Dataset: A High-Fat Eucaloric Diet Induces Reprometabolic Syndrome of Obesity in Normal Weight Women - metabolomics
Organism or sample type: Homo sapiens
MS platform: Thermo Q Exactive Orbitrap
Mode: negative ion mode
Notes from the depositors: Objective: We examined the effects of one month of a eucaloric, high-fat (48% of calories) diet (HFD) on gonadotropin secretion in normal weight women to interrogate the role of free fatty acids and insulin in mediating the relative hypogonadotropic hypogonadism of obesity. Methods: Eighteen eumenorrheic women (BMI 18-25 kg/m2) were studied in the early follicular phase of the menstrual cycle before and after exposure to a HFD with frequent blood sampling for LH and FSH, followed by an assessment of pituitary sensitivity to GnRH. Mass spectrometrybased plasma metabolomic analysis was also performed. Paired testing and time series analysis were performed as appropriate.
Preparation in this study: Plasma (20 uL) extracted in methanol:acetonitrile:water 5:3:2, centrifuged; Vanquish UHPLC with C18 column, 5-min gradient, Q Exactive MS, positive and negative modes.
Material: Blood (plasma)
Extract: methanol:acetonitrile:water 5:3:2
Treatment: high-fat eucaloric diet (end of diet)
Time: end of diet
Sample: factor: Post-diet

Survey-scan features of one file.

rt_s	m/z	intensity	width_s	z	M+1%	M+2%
74	118.926	1.9e5	3	-	-	-
74	189.002	2.4e4	16	-	-	-
74	131.035	1.8e4	6	-	-	-
74	275.881	1.7e4	36	-	-	-
75	96.983	3.3e4	45	-	-	-
75	110.974	2.0e4	36	-	-	-
76	174.954	1.4e5	41	-	-	-
76	233.924	1.4e4	35	-	-	-
76	118.926	2.0e5	5	-	-	-
76	211.919	1.5e4	43	-	-	-
77	174.961	2.6e4	38	-	-	-
77	208.934	2.2e4	38	-	-	-
77	106.013	2.1e4	39	-	-	-
77	194.057	1.8e4	44	-	-	-
77	88.003	7.8e4	38	-	-	-
77	97.003	4.3e4	41	-	-	-
77	117.029	3.9e4	41	-	-	-
77	69.016	2.5e4	46	-	-	-
77	167.046	1.6e4	38	-	-	-
77	157.025	1.5e4	32	-	-	-
77	83.000	1.4e4	39	-	-	-
79	271.941	2.0e4	41	-	-	-
80	118.926	2.3e5	3	-	-	-
80	272.884	8.0e4	32	-	-	-
80	158.938	6.7e4	38	-	-	-
80	220.960	3.5e4	45	-	-	-
80	237.871	3.3e4	47	-	-	-
80	234.872	3.1e4	45	-	-	-
80	169.908	2.9e4	43	-	-	-
80	177.967	2.8e4	45	-	-	-
80	139.014	2.6e4	42	-	-	-
80	112.014	2.1e4	25	-	-	-
80	242.873	2.0e4	45	-	-	-
80	161.913	1.8e4	34	-	-	-
80	292.892	1.6e4	35	-	-	-
80	114.933	4.0e5	47	-	-	-
80	85.003	3.6e5	39	-	-	-
80	76.969	2.4e5	46	-	-	-
80	154.946	2.2e5	39	-	-	-
80	95.979	2.1e5	46	-	-	-
80	173.957	1.9e5	39	-	-	-
80	96.976	1.4e5	27	-	-	-
80	100.003	1.1e5	38	-	-	-
80	90.018	7.7e4	39	-	-	-
80	232.925	6.9e4	39	-	-	-
80	115.014	6.6e4	40	-	-	-
80	257.925	4.3e4	40	-	-	-
80	112.003	4.2e4	37	-	-	-
80	243.909	3.8e4	36	-	-	-
80	141.985	3.6e4	44	-	-	-
80	122.974	3.2e4	40	-	-	-
80	156.040	2.7e4	42	-	-	-
80	142.025	2.6e4	31	-	-	-
80	155.946	2.3e4	39	-	-	-
80	145.024	1.4e4	27	-	-	-
80	290.894	1.4e4	35	-	-	-
82	116.923	5.1e4	10	-	-	-
85	118.926	1.8e5	5	-	-	-
85	194.939	1.4e5	14	-	-	-
85	156.920	1.1e5	16	-	-	-
85	254.961	9.1e4	5	-	-	-
85	234.932	3.7e4	3	-	-	-
85	116.961	3.6e4	2	-	-	-
85	300.912	2.4e4	3	-	-	-
85	256.847	2.3e4	41	-	-	-
85	254.907	2.3e4	4	-	-	-
85	200.910	1.8e4	5	-	-	-
85	219.077	1.7e4	10	-	-	-
85	314.928	1.6e4	13	-	-	-
85	195.939	1.4e4	25	-	-	-
85	176.983	3.3e5	7	-	-	-
85	162.959	3.1e5	3	-	-	-
85	184.949	2.5e5	3	-	-	-
85	156.954	2.0e5	3	-	-	-
85	100.984	1.8e5	4	-	-	-
85	228.932	1.5e5	2	-	-	-
85	240.945	1.4e5	4	-	-	-
85	188.939	1.2e5	3	-	-	-
85	204.970	1.1e5	3	-	-	-
85	206.898	8.9e4	4	-	-	-
85	178.902	8.9e4	3	-	-	-
85	198.965	8.7e4	3	-	-	-
85	138.909	8.2e4	3	-	-	-
85	200.944	6.6e4	3	-	-	-
85	152.938	6.5e4	16	-	-	-
85	178.962	5.8e4	5	-	-	-
85	163.967	5.4e4	4	1	19	-
85	150.961	5.4e4	3	-	-	-
85	122.966	5.1e4	3	-	-	-
85	294.904	5.0e4	2	-	-	-
85	262.928	4.9e4	3	-	-	-
85	180.926	4.8e4	2	-	-	-
85	270.943	4.8e4	2	-	-	-
85	127.014	4.7e4	38	-	-	-
85	222.927	4.7e4	2	-	-	-
85	182.988	4.6e4	3	-	-	-
85	166.957	4.4e4	2	-	-	-
85	244.875	4.2e4	3	-	-	-
85	144.974	4.1e4	3	-	-	-
85	144.922	3.5e4	38	-	-	-
85	174.920	3.5e4	3	-	-	-
85	220.913	3.4e4	3	-	-	-
85	310.936	3.0e4	2	-	-	-
85	272.922	2.6e4	2	-	-	-
85	276.943	2.6e4	3	-	-	-
85	268.925	2.5e4	2	-	-	-
85	164.977	2.4e4	4	-	-	-
85	136.969	2.3e4	3	-	-	-
85	246.898	2.2e4	2	-	-	-
85	322.895	2.0e4	2	-	-	-
85	400.870	1.9e4	2	-	-	-
85	177.982	1.9e4	8	-	-	-
85	154.025	1.9e4	34	-	-	-
85	104.017	1.8e4	31	-	-	-
85	164.956	1.8e4	5	-	-	-
85	206.950	1.7e4	3	-	-	-
85	131.035	1.6e4	15	-	-	-
86	168.972	4.5e4	3	-	-	-
86	224.942	2.4e4	3	-	-	-
86	124.982	1.8e4	2	-	-	-
86	115.000	1.8e4	4	-	-	-
86	190.954	3.1e5	3	-	-	-
86	208.921	2.7e4	3	-	-	-
86	308.933	2.1e4	4	-	-	-
87	286.938	3.4e5	3	1	4	-
87	232.965	2.3e5	4	-	-	-
87	258.943	2.2e5	3	-	-	-
87	326.930	1.6e5	3	-	-	-
87	230.955	1.0e5	4	-	-	-
87	324.915	9.4e4	3	-	-	-
87	256.927	8.9e4	3	-	-	-
87	102.955	8.9e4	4	-	-	-
87	394.918	8.7e4	3	-	-	-
87	184.915	7.6e4	4	-	-	-
87	272.959	6.8e4	4	-	-	-
87	244.971	6.6e4	5	-	-	-
87	340.946	6.6e4	4	-	-	-
87	392.902	5.0e4	2	-	-	-
87	274.886	4.6e4	3	-	-	-
87	252.938	4.5e4	3	-	-	-
87	296.920	3.8e4	2	-	-	-
87	364.907	2.8e4	2	-	-	-
87	406.918	2.8e4	2	-	-	-
87	338.930	2.6e4	3	-	-	-
87	104.953	2.5e4	5	-	-	-
87	246.890	2.5e4	4	-	-	-
87	330.915	2.3e4	4	-	-	-
87	398.903	2.3e4	3	-	-	-
87	266.953	2.0e4	4	-	-	-
87	322.949	2.0e4	3	-	-	-
87	230.948	1.8e4	2	-	-	-
87	278.924	1.7e4	2	-	-	-
87	344.931	1.7e4	5	-	-	-
87	412.919	1.6e4	3	-	-	-
87	186.929	1.5e4	3	-	-	-
87	288.953	2.4e5	4	-	-	-
87	220.965	2.2e5	4	-	-	-
87	354.925	2.1e5	4	-	-	-
87	300.953	1.9e5	4	-	-	-
87	422.913	9.4e4	4	-	-	-
87	460.890	3.0e4	3	-	-	-
87	129.975	2.5e4	3	-	-	-
87	298.943	1.9e4	4	-	-	-
88	128.979	9.4e4	4	-	-	-
88	356.941	8.6e4	4	-	-	-
88	218.963	7.9e4	45	-	-	-
88	462.906	4.9e4	3	-	-	-
88	229.019	4.5e4	2	-	-	-
88	93.990	1.7e4	4	-	-	-
88	166.993	3.7e5	8	-	-	-
88	302.969	2.7e5	4	1	5	-
88	234.981	2.5e5	5	1	7	-
88	368.941	2.0e5	4	-	-	-
88	316.948	1.8e5	5	-	-	-
88	370.957	1.3e5	4	-	-	-
88	436.928	1.3e5	3	-	-	-
88	314.969	9.4e4	5	-	-	-
88	490.900	6.9e4	3	-	-	-
88	384.936	6.1e4	4	-	-	-
88	258.987	5.5e4	5	-	-	-
88	114.989	5.1e4	16	-	-	-
88	171.002	4.8e4	10	-	-	-
88	408.934	4.5e4	3	-	-	-
88	558.888	4.2e4	3	-	-	-
88	476.921	4.1e4	4	-	-	-
88	530.893	3.0e4	3	-	-	-
88	198.931	3.0e4	7	-	-	-
88	528.877	3.0e4	2	-	-	-
88	424.929	3.0e4	4	-	-	-
88	612.896	2.9e4	3	-	-	-
88	422.949	2.9e4	3	-	-	-
88	544.909	2.8e4	4	-	-	-
88	610.881	2.5e4	3	-	-	-
88	596.865	2.4e4	3	-	-	-
88	626.876	2.2e4	2	-	-	-
88	342.873	2.2e4	2	-	-	-
88	474.905	2.1e4	3	-	-	-
88	542.893	1.9e4	3	-	-	-
88	598.880	1.9e4	2	-	-	-
89	384.972	1.5e5	4	-	-	-
89	450.944	1.3e5	3	-	-	-
89	504.916	1.2e5	3	-	-	-
89	246.981	7.6e4	7	-	-	-
89	466.939	7.3e4	3	-	-	-
89	452.960	6.5e4	3	-	-	-
89	438.944	6.1e4	3	-	-	-
89	572.903	5.2e4	3	-	-	-
89	640.892	4.0e4	3	-	-	-
89	534.926	3.6e4	3	-	-	-
89	199.069	3.4e4	11	-	-	-
89	490.937	3.4e4	3	-	-	-
89	452.924	3.3e4	3	-	-	-
89	354.962	3.2e4	4	-	-	-
89	626.912	3.1e4	3	-	-	-
89	708.878	2.6e4	3	-	-	-
89	356.889	2.6e4	3	-	-	-
89	602.914	1.9e4	2	-	-	-
89	137.054	1.7e4	40	-	-	-
89	624.896	1.6e4	2	-	-	-
89	334.941	1.5e4	3	-	-	-
89	154.996	1.5e4	5	-	-	-
89	572.939	2.9e4	3	-	-	-
89	722.895	2.8e4	3	-	-	-
89	504.952	2.5e4	3	-	-	-
89	558.924	2.4e4	3	-	-	-
89	640.927	2.2e4	3	-	-	-
89	158.006	1.7e4	4	-	-	-
89	316.985	3.1e5	5	1	7	-
89	248.997	2.7e5	9	1	8	-
89	100.998	1.7e5	5	-	-	-
89	382.957	1.7e5	5	-	-	-
89	398.951	1.3e5	5	-	-	-
89	113.988	1.3e5	8	-	-	-
89	396.972	1.3e5	6	-	-	-
89	480.955	1.3e5	4	-	-	-
89	518.932	1.0e5	3	-	-	-
89	466.975	8.6e4	3	-	-	-
89	126.995	7.9e4	3	-	-	-
89	586.919	6.7e4	3	-	-	-
89	548.942	6.4e4	4	-	-	-
89	345.983	6.1e4	9	-	-	-
89	654.907	5.7e4	3	-	-	-
89	630.946	5.1e4	4	-	-	-
89	328.985	4.6e4	7	-	-	-
89	326.975	3.3e4	9	-	-	-
89	616.930	3.2e4	3	-	-	-
89	312.959	2.7e4	6	-	-	-
89	790.883	1.8e4	1	-	-	-
89	167.996	1.6e4	4	-	-	-
90	330.964	4.1e5	5	1	7	-
90	331.000	3.1e5	7	1	8	-
90	74.023	2.5e5	1	-	-	-
90	412.967	2.3e5	7	-	-	-
90	494.970	2.2e5	8	-	-	-
90	398.988	1.7e5	4	-	-	-
90	413.004	1.4e5	8	1	13	-
90	464.960	1.4e5	4	-	-	-
90	532.947	1.1e5	3	-	-	-
90	562.957	1.1e5	4	1	15	-
90	600.935	8.5e4	3	-	-	-
90	668.923	6.2e4	4	-	-	-
90	750.926	4.2e4	3	-	-	-
90	116.971	4.0e4	17	-	-	-
90	736.911	3.9e4	3	-	-	-
90	126.993	3.1e4	3	-	-	-
90	394.962	2.5e4	5	-	-	-
90	462.950	2.3e4	3	-	-	-
90	577.977	2.3e4	6	-	-	-
90	804.897	2.0e4	2	-	-	-
90	385.976	1.8e4	2	-	-	-
90	548.921	1.8e4	4	-	-	-
90	548.978	1.7e4	2	-	-	-
90	534.962	1.5e4	3	-	-	-
90	478.975	9.5e4	7	-	-	-
90	614.950	9.2e4	4	-	-	-
90	480.991	7.4e4	5	-	-	-
90	696.954	6.1e4	5	-	-	-
90	682.938	5.9e4	4	-	-	-
90	112.988	2.9e4	6	-	-	-
90	832.929	2.9e4	4	-	-	-
90	818.914	2.5e4	3	-	-	-
90	562.994	2.4e4	5	-	-	-
90	654.942	2.2e4	3	-	-	-
90	712.949	2.2e4	3	-	-	-
91	764.942	5.8e4	4	-	-	-
91	182.012	2.7e4	10	-	-	-
91	576.973	1.9e5	6	-	-	-
91	658.978	1.2e5	6	1	20	-
91	546.963	1.1e5	6	-	-	-
91	628.966	8.6e4	5	-	-	-
91	644.962	8.6e4	5	-	-	-
91	778.957	5.8e4	4	-	-	-
91	427.987	5.4e4	8	-	-	-
91	656.998	4.0e4	6	-	-	-
91	726.966	3.8e4	4	-	-	-
91	476.965	3.4e4	8	-	-	-
91	413.971	2.6e4	6	-	-	-
91	495.974	2.4e4	7	-	-	-
91	914.931	2.2e4	3	-	-	-
91	808.967	2.0e4	2	-	-	-
91	928.947	2.0e4	4	-	-	-
92	792.973	4.7e4	6	-	-	-
92	577.009	2.4e4	5	-	-	-
92	346.984	2.0e4	4	-	-	-
92	710.969	7.1e4	5	-	-	-
92	99.990	2.4e4	2	-	-	-
92	117.018	1.6e4	3	-	-	-
92	278.996	4.2e4	9	-	-	-
92	572.984	2.9e4	6	-	-	-
92	667.973	1.5e4	2	-	-	-
93	67.224	1.9e4	3	-	-	-
93	687.008	3.3e5	5	1	18	-
93	263.013	3.2e5	9	1	8	-
93	141.022	2.7e5	9	-	-	-
93	345.016	2.5e5	8	-	-	-
93	672.993	2.2e5	5	1	18	-
93	69.008	2.1e5	5	-	-	-
93	427.019	1.4e5	7	-	-	-
93	127.005	1.3e5	10	-	-	-
93	113.980	1.0e5	11	-	-	-
93	754.997	9.7e4	5	1	20	-
93	129.029	9.6e4	62	-	-	-
93	642.982	8.6e4	5	-	-	-
93	410.988	8.0e4	7	-	-	-
93	389.031	8.0e4	5	-	-	-
93	293.012	7.6e4	8	-	-	-
93	495.007	7.5e4	6	-	-	-
93	740.982	5.9e4	5	-	-	-
93	724.986	5.8e4	5	-	-	-
93	141.006	5.1e4	4	-	-	-
93	574.994	4.9e4	7	-	-	-
93	490.981	4.5e4	9	-	-	-
93	874.975	3.7e4	5	-	-	-
93	865.030	3.7e4	4	-	-	-
93	504.996	3.6e4	6	-	-	-
93	806.988	3.3e4	6	-	-	-
93	739.001	3.3e4	6	-	-	-
93	291.025	3.0e4	5	-	-	-
93	587.000	3.0e4	4	-	-	-
93	128.045	2.9e4	14	-	-	-
93	956.978	2.8e4	3	-	-	-
93	822.984	2.8e4	5	-	-	-
93	422.994	2.5e4	7	-	-	-
93	919.003	2.4e4	2	-	-	-
93	85.039	2.4e4	3	-	-	-
93	558.968	2.3e4	6	-	-	-
93	640.971	2.0e4	6	-	-	-
93	821.004	2.0e4	2	-	-	-
93	118.013	1.8e4	2	-	-	-
93	306.019	1.8e4	4	-	-	-
93	590.989	3.4e5	7	1	11	-
93	374.015	3.3e5	6	1	23	-
93	633.036	3.2e5	5	-	-	-
93	74.023	3.1e5	6	-	-	-
93	701.024	3.0e5	5	-	-	-
93	129.004	1.6e5	11	-	-	-
93	715.040	1.5e5	4	-	-	-
93	769.011	1.2e5	4	1	26	-
93	560.978	1.0e5	6	-	-	-
93	837.000	6.0e4	5	-	-	-
93	492.991	5.7e4	7	-	-	-
93	851.014	4.8e4	4	-	-	-
93	860.960	4.1e4	6	-	-	-
93	933.016	2.8e4	3	-	-	-
93	68.781	2.6e4	4	-	-	-
93	888.991	2.5e4	3	-	-	-
93	607.009	2.5e4	3	-	-	-
93	131.045	2.4e4	5	-	-	-
93	277.987	2.4e4	9	-	-	-
93	155.032	2.4e4	5	-	-	-
93	942.961	2.2e4	4	-	-	-
93	160.051	2.1e4	5	-	-	-
93	171.048	2.1e4	5	-	-	-
93	158.938	2.0e4	5	-	-	-
94	127.004	1.2e5	10	-	-	-
94	783.027	9.5e4	4	-	-	-
94	185.017	8.3e4	5	-	-	-
94	141.033	4.5e4	7	-	-	-
94	141.004	3.5e4	6	-	-	-
94	346.019	3.4e4	5	-	-	-
94	209.999	2.9e4	8	-	-	-
94	114.038	2.7e4	17	-	-	-
94	127.008	2.6e4	11	-	-	-
94	143.020	4.1e5	9	1	5	-
94	127.995	1.9e5	9	-	-	-
94	210.007	1.5e5	10	1	26	-
94	82.002	7.6e4	10	-	-	-
94	702.027	4.9e4	6	-	-	-
94	797.043	4.3e4	4	-	-	-
94	408.978	2.9e4	9	-	-	-
94	808.946	2.9e4	5	-	-	-
95	620.979	3.2e5	6	-	-	-
95	649.010	2.3e5	5	1	16	10
95	470.033	1.9e5	5	1	26	-
95	277.995	1.5e5	10	-	-	-
95	688.967	1.3e5	5	1	24	-
95	606.008	9.5e4	5	-	-	-
95	471.992	8.8e4	6	-	-	-
95	784.985	7.6e4	5	1	28	-
95	634.040	6.5e4	5	-	-	-
